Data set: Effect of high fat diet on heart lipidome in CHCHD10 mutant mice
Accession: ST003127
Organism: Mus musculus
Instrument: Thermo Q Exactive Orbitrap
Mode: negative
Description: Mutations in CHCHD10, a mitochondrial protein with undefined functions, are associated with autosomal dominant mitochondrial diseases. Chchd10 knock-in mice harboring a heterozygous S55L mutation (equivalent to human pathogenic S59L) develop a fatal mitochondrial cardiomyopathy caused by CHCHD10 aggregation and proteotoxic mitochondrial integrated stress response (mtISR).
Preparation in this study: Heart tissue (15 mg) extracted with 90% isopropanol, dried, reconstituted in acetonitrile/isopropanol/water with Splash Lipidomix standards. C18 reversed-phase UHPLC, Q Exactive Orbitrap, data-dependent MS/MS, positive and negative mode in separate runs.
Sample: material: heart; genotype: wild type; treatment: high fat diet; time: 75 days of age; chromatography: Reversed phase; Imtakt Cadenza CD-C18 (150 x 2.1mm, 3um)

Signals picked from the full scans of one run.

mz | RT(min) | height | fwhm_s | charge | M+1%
1000.5044 | 14.16 | 8.8e4 | 12 | 1 | 83
762.5410 | 14.16 | 8.1e4 | 8 | 1 | 43
1146.5130 | 14.16 | 7.6e4 | 5 | 1 | 75
1094.4947 | 14.16 | 6.3e4 | 9 | - | -
1087.4790 | 14.16 | 5.0e4 | 4 | - | -
951.5082 | 14.16 | 4.8e4 | 6 | - | -
798.5289 | 14.18 | 4.1e5 | 13 | 1 | 41
932.5202 | 14.18 | 3.1e5 | 20 | - | -
868.5354 | 14.18 | 8.3e4 | 14 | - | -
1089.4926 | 14.18 | 8.2e4 | 7 | - | -
975.5163 | 14.18 | 7.9e4 | 7 | - | -
1088.4784 | 14.18 | 6.4e4 | 19 | - | -
782.5334 | 14.18 | 5.5e4 | 9 | - | -
1044.5119 | 14.18 | 5.1e4 | 23 | - | -
1134.4774 | 14.18 | 5.0e4 | 6 | - | -
1072.5044 | 14.20 | 1.8e5 | 22 | - | -
1026.5075 | 14.20 | 1.7e5 | 19 | - | -
934.5208 | 14.20 | 1.4e5 | 21 | 1 | 41
236.1051 | 14.20 | 9.7e4 | 30 | 1 | 15
218.7680 | 14.20 | 3.8e4 | 17 | - | -
1005.5227 | 14.22 | 2.9e5 | 16 | - | -
1062.4979 | 14.22 | 8.9e4 | 24 | - | -
1080.5384 | 14.22 | 7.7e4 | 19 | - | -
990.5411 | 14.22 | 7.0e4 | 17 | - | -
649.9531 | 14.22 | 5.2e4 | 9 | - | -
958.5222 | 14.24 | 4.1e5 | 16 | - | -
867.5344 | 14.24 | 2.2e5 | 16 | - | -
643.4345 | 14.24 | 1.8e5 | 16 | 1 | 52
1266.9843 | 14.24 | 1.1e5 | 150 | - | -
1575.1100 | 14.24 | 9.0e4 | 8 | 1 | 72
221.1541 | 14.24 | 8.2e4 | 10 | - | -
749.5438 | 14.24 | 7.3e4 | 10 | 1 | 76
685.5265 | 14.24 | 6.1e4 | 10 | - | -
218.5196 | 14.24 | 6.0e4 | 12 | - | -
926.5313 | 14.26 | 5.3e5 | 14 | 1 | 45
814.5391 | 14.26 | 5.2e5 | 13 | 1 | 54
293.1759 | 14.26 | 3.9e5 | 33 | - | -
218.6425 | 14.26 | 2.1e5 | 14 | - | -
1021.5028 | 14.26 | 1.1e5 | 20 | - | -
786.5066 | 14.26 | 1.1e5 | 12 | 1 | 61
